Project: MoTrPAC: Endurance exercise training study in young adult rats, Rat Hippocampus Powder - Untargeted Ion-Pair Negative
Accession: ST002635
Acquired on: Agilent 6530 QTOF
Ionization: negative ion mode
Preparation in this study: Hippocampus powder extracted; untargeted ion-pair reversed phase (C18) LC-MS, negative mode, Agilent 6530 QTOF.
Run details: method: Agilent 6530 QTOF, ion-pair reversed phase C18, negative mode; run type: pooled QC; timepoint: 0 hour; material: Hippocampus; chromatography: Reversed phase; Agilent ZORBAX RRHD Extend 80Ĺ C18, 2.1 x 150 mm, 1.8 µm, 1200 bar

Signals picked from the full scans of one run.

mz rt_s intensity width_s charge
59.015 20 5.1e3 7 -
930.965 61 5.3e3 9 -
806.981 62 9.7e3 3 -
788.960 62 8.8e3 4 -
1197.990 62 6.5e3 8 -
954.999 62 5.9e3 5 -
1136.972 62 4.1e3 5 -
478.976 62 4.0e3 5 -
904.963 63 4.4e3 11 -
1124.481 64 3.8e3 8 2
223.019 65 2.1e4 8 1
1082.982 65 5.5e3 6 1
985.003 65 4.2e3 5 -
959.974 65 4.1e3 5 2
1098.958 65 4.0e3 9 2
951.990 65 3.9e3 7 -
567.002 66 1.5e5 9 -
746.983 66 1.5e5 6 -
664.981 66 1.3e5 6 1
828.986 66 1.2e5 6 1
582.978 66 1.0e5 6 1
762.957 66 8.4e4 5 1
926.962 66 8.1e4 5 1
844.959 66 8.1e4 5 1
992.991 66 7.8e4 6 1
1008.965 66 7.0e4 5 1
680.954 66 6.7e4 5 1
1074.993 66 5.4e4 6 1
1090.967 66 5.4e4 5 1
500.975 66 4.6e4 6 1
1172.970 66 4.3e4 5 1
942.936 66 4.0e4 5 1
1024.939 66 4.0e4 5 1
860.933 66 3.8e4 5 1
1156.996 66 3.6e4 6 1
1106.941 66 3.6e4 5 1
598.952 66 3.5e4 5 1
778.931 66 3.1e4 5 1
748.982 66 2.9e4 6 1
1188.943 66 2.8e4 7 1
320.996 66 2.2e4 6 1
912.986 66 2.2e4 10 1
418.973 66 2.1e4 6 -
1122.913 66 1.9e4 6 1
696.928 66 1.8e4 5 1
1040.913 66 1.8e4 5 1
958.908 66 1.4e4 7 1
487.002 66 9.8e3 6 -
876.908 66 9.0e3 5 1
614.926 66 8.9e3 5 -
1041.975 66 7.9e3 7 1
1139.956 66 7.2e3 8 -
794.903 66 7.1e3 7 -
1131.971 66 6.9e3 5 1
1180.959 66 6.5e3 6 1
1049.969 66 6.4e3 5 -
1115.993 66 5.8e3 5 -
1138.892 66 5.7e3 7 -
1009.467 66 5.4e3 4 -
1000.978 66 4.9e3 5 2
967.964 66 4.8e3 5 -
1173.474 66 4.6e3 5 1
1056.886 66 4.6e3 6 -
1148.932 66 4.6e3 11 -
1147.950 66 4.4e3 6 -
974.885 66 4.4e3 4 -
751.063 66 4.3e3 6 -
1057.945 66 4.3e3 6 -
817.090 66 4.0e3 7 -
1181.460 66 3.8e3 5 2
649.007 67 1.8e5 6 1
141.016 67 7.2e4 12 -
305.022 67 7.1e4 6 1
402.999 67 6.2e4 6 1
732.013 67 3.4e4 6 1
516.949 67 1.4e4 5 1
486.005 67 1.4e4 6 -
388.028 67 1.2e4 6 -
59.014 67 8.1e3 11 -
995.991 67 5.0e3 6 -
1033.992 67 4.8e3 5 2
833.068 67 4.7e3 4 -
915.068 67 4.2e3 4 -
653.087 67 4.1e3 5 -
1149.003 67 4.0e3 5 -
238.993 67 4.0e3 5 -
633.033 68 1.2e5 6 1
813.012 68 1.2e5 6 -
551.030 68 1.1e5 6 1
715.035 68 8.8e4 6 1
895.014 68 8.3e4 6 1
797.038 68 6.1e4 6 1
977.017 68 5.9e4 6 1
1059.019 68 4.2e4 6 1
879.040 68 4.2e4 7 1
961.043 68 2.7e4 6 1
1141.020 68 2.5e4 6 1
1043.044 68 1.5e4 6 1
1066.999 68 4.5e3 9 -
336.970 68 4.1e3 5 -
1198.496 68 4.0e3 5 -
690.995 69 2.1e4 5 -
937.003 69 1.6e4 4 -
788.971 69 1.5e4 5 1
870.975 69 1.5e4 4 -
1019.005 69 1.4e4 3 -
855.001 69 1.4e4 4 1
706.968 69 1.4e4 5 -
952.977 69 1.3e4 4 1
1034.982 69 1.3e4 4 1
1116.984 69 1.2e4 4 -
1101.006 69 1.2e4 5 1
757.024 69 1.0e4 7 -
839.028 69 8.7e3 5 -
1050.959 69 8.7e3 7 -
886.948 69 7.4e3 5 -
804.945 69 5.8e3 5 -
716.991 69 5.6e3 10 -
1066.931 69 4.1e3 7 -
923.042 69 4.1e3 5 -
595.035 69 3.8e3 7 -
772.999 70 1.9e4 4 -
608.992 70 1.8e4 4 -
593.019 70 1.4e4 4 -
511.017 70 1.3e4 4 -
675.022 70 1.2e4 4 -
624.970 70 1.1e4 5 -
526.990 70 1.1e4 4 -
642.990 70 6.7e3 6 -
722.943 70 5.6e3 5 -
429.015 70 4.5e3 4 -
822.967 70 4.4e3 7 -
824.969 70 4.3e3 5 -
890.985 70 4.0e3 5 -
906.970 70 3.9e3 4 -
545.011 70 3.8e3 8 -
478.985 71 4.1e3 5 -
316.116 74 8.3e3 5 -
242.080 74 4.3e3 4 -
402.165 75 9.5e3 4 -
145.062 75 7.1e3 8 -
381.111 76 4.7e4 5 1
631.140 76 3.2e4 5 -
756.154 76 2.7e4 5 -
506.125 76 1.5e4 5 -
1006.183 76 1.2e4 4 1
1131.197 76 1.1e4 3 1
763.227 76 9.8e3 4 1
1013.254 76 6.9e3 4 -
633.138 76 6.3e3 4 -
839.123 76 5.3e3 4 1
758.151 76 4.7e3 5 -
79.958 76 4.6e3 8 -
124.008 77 4.1e4 7 1
499.051 77 3.3e4 4 1
249.022 77 2.7e4 5 1
749.081 77 2.0e4 4 1
624.066 77 1.8e4 4 1
881.168 77 1.8e4 5 -
874.095 77 1.7e4 4 1
999.110 77 9.4e3 3 -
1124.125 77 6.6e3 4 -
616.130 77 5.2e3 4 -
589.093 77 4.7e3 4 1
714.106 77 4.5e3 4 -
741.145 77 4.1e3 4 -
630.120 78 1.1e4 4 -
278.981 78 1.1e4 4 -
755.135 78 7.6e3 4 -
637.193 78 6.2e3 5 -
880.150 78 5.9e3 4 -
887.221 78 5.3e3 4 -
762.208 78 5.1e3 4 -
432.130 78 4.0e3 5 -
286.060 79 1.6e4 4 1
505.107 79 8.6e3 5 -
411.076 79 8.1e3 5 -
636.174 79 5.6e3 3 -
667.158 79 4.3e3 4 -
367.105 80 1.7e4 4 1
366.109 80 3.9e3 4 -
140.012 86 5.9e3 18 -
463.012 120 4.1e3 19 1
217.004 124 4.0e3 27 -
180.067 131 5.0e3 8 -
151.026 135 1.3e4 14 -
130.944 142 4.2e3 15 -
116.929 143 1.7e4 15 -
124.008 144 1.0e4 12 -
436.243 144 5.0e3 7 -
283.164 144 5.0e3 7 -
518.246 144 4.6e3 7 -
380.177 144 4.4e3 7 -
442.262 144 4.4e3 6 -
243.062 145 1.1e4 10 1
374.157 145 8.9e3 7 1
365.169 145 6.0e3 8 -
441.153 145 4.4e3 10 -
359.150 145 4.1e3 9 -
447.173 145 4.1e3 9 -
980.017 171 2.1e5 3 1
1037.931 171 6.8e4 3 1
1051.947 171 1.4e4 4 1
1079.942 171 1.3e4 3 1
982.997 171 7.9e3 3 -
1062.017 171 3.8e3 4 -
158.939 210 7.8e3 41 -
146.046 223 9.8e3 10 1
245.971 223 4.4e3 9 1
158.939 238 8.6e3 28 -
116.929 281 5.1e3 47 -
547.121 298 4.3e3 15 1
158.939 299 1.1e4 58 1
487.100 299 4.5e3 12 -
425.081 311 5.5e3 8 1
980.017 332 2.0e5 4 1
1051.947 332 2.2e4 4 1
1037.932 332 1.9e4 4 1
1079.942 332 1.6e4 4 1
1122.959 332 5.3e3 4 1
966.003 332 5.1e3 3 -
310.202 352 4.7e3 6 1
59.014 353 4.5e3 6 -
298.023 358 4.1e3 5 -
194.947 359 1.7e4 4 -
292.923 359 1.3e4 4 -
96.970 359 1.1e4 4 -
390.900 359 5.2e3 4 -
176.935 359 4.9e3 4 -
78.960 359 4.8e3 4 -
744.759 360 4.1e3 5 -
134.895 362 3.9e4 11 -
136.892 362 1.5e4 7 1
955.972 363 9.6e3 20 -
135.895 363 4.0e3 14 -
1010.027 383 7.5e3 7 1
89.025 386 5.2e3 11 -
419.048 387 4.3e3 10 1
116.929 397 9.8e3 18 -
203.083 398 6.0e3 6 -
443.075 398 3.9e3 7 1
171.007 406 5.3e3 9 -
80.917 413 1.2e4 5 -
78.919 413 9.5e3 6 -
306.076 414 5.0e3 6 -
178.844 414 3.8e3 7 -
662.102 432 1.2e5 7 1
540.054 432 7.6e4 7 1
744.105 432 2.0e4 7 1
684.084 432 1.7e4 7 1
760.075 432 1.0e4 7 1
993.657 432 5.8e3 5 2
762.028 432 5.6e3 7 1
726.044 432 4.4e3 7 1
644.039 433 8.7e3 7 1
562.036 433 7.6e3 6 1
720.051 433 6.4e3 7 1
1004.648 433 5.0e3 5 2
747.080 433 3.8e3 8 1
463.012 445 4.4e3 39 1
422.998 447 6.7e3 35 -
130.944 458 1.1e4 28 -
480.986 458 5.1e3 12 -
505.001 460 7.2e3 18 1
381.009 461 3.8e3 55 -
587.004 462 5.1e3 16 -
647.064 475 2.0e4 6 1
146.966 475 1.3e4 31 -
669.046 475 6.5e3 6 1
323.029 475 6.4e3 8 -
1015.062 475 3.8e3 5 1
408.006 476 6.1e3 9 1
347.040 481 6.7e3 8 1
695.086 482 4.6e3 6 1
710.097 483 5.6e3 6 1
61.989 504 6.6e3 21 -
982.992 507 2.5e5 3 1
980.017 507 1.6e5 3 1
1051.947 507 1.2e4 4 1
1037.932 507 3.9e3 4 -
431.033 512 1.7e4 8 1
800.078 512 9.9e3 9 1
445.981 512 7.4e3 7 -
1078.135 512 5.7e3 6 1
737.082 512 5.5e3 7 1
450.041 512 4.8e3 10 1
516.011 512 4.8e3 9 1
409.051 512 4.4e3 6 -
532.044 512 4.1e3 10 -
693.119 513 2.5e5 6 1
346.056 513 1.0e5 7 1
1040.182 513 6.6e4 6 1
1062.163 513 4.8e4 6 1
715.101 513 4.8e4 7 1
1084.145 513 2.7e4 7 1
428.059 513 2.0e4 8 1
565.166 513 1.9e4 5 1
708.137 513 1.1e4 6 -
1169.123 513 6.4e3 7 1
510.061 513 5.9e3 10 1
587.148 513 5.5e3 6 1
1055.200 513 5.0e3 6 1
1077.181 513 4.4e3 6 -
885.055 513 4.3e3 8 -
655.109 543 1.5e4 9 1
958.207 543 4.9e3 7 1
611.145 544 3.8e5 7 1
633.127 544 6.6e4 8 1
649.094 544 4.8e3 10 1
773.198 547 1.7e4 6 1
795.179 547 5.0e3 6 1
554.124 548 9.2e3 6 1
629.135 554 1.1e4 6 1
613.140 559 1.4e4 6 1
604.070 562 4.9e3 7 1
565.048 563 1.3e5 7 1
587.030 563 2.2e4 7 1
1153.084 563 1.2e4 5 1
1131.102 563 1.1e4 5 1
1175.067 563 7.3e3 6 1
672.007 563 5.0e3 7 1
1194.110 564 3.0e4 6 1
1172.128 564 2.5e4 5 1
606.075 565 4.0e5 6 1
628.056 565 6.1e4 7 1
691.051 565 4.7e3 7 1
710.059 565 4.2e3 7 1
713.034 566 1.3e4 7 1
798.013 567 4.6e3 8 1
588.074 573 5.6e3 6 1
665.025 579 4.6e3 8 1
558.064 580 7.5e4 6 1
643.042 580 1.1e4 6 1
580.046 580 1.1e4 6 1
1139.117 580 9.5e3 5 1
1161.099 580 7.7e3 5 1
1117.134 580 5.7e3 5 1
61.989 587 7.9e3 10 -
742.068 588 7.5e3 8 1
96.961 589 4.1e3 7 -
664.117 593 2.0e4 6 1
426.022 596 2.9e4 6 1
875.033 596 1.1e4 5 1
853.051 596 8.7e3 6 1
511.000 596 8.1e3 7 1
897.015 596 6.5e3 5 1
572.080 596 6.0e3 7 1
448.004 596 4.1e3 6 1
662.157 605 8.9e3 5 1
691.276 633 1.3e5 5 1
713.258 633 4.4e4 5 1
1081.381 633 3.2e4 5 1
408.130 633 3.0e4 7 1
798.236 633 1.6e4 5 1
1166.359 633 9.7e3 5 1
445.059 633 9.3e3 6 1
1059.397 633 5.1e3 5 1
1163.381 633 4.4e3 5 1
345.134 634 2.0e4 7 1
795.260 634 1.6e4 6 1
430.112 634 1.6e4 6 1
427.137 634 9.7e3 8 1
515.089 634 7.9e3 6 1
883.212 634 7.8e3 5 1
509.140 634 6.2e3 8 1
600.067 634 4.9e3 6 1
968.191 634 4.8e3 6 1
877.263 634 4.8e3 7 1
146.966 635 1.2e4 19 -
579.027 639 5.8e3 6 1
784.149 643 7.6e3 6 1
806.130 644 3.8e3 6 1
187.007 671 4.1e3 4 -
130.944 672 1.4e4 36 -
326.193 673 2.6e4 63 1
124.984 673 1.8e4 70 -
132.924 675 5.1e3 25 -
366.265 692 5.3e3 6 1
372.214 693 4.1e3 8 1
982.992 694 4.6e5 4 1
980.017 694 2.7e5 4 1
1051.947 694 4.1e3 6 -
212.979 700 8.3e3 5 -
201.023 707 9.3e3 5 -
399.323 713 1.0e4 7 1
402.297 714 1.4e4 6 1
339.302 714 4.7e3 9 1
381.009 736 4.1e3 11 -
463.013 737 4.9e3 10 1
414.261 748 4.1e3 7 1
356.171 790 7.3e3 5 1
293.176 790 5.4e3 6 1
378.153 790 4.7e3 5 1
473.218 808 2.1e4 5 1
558.328 808 7.4e3 6 1
447.134 815 4.4e3 5 -
448.174 818 4.6e3 6 1
359.185 820 4.3e3 5 -
277.181 821 9.4e3 5 1
362.159 821 5.4e3 6 -
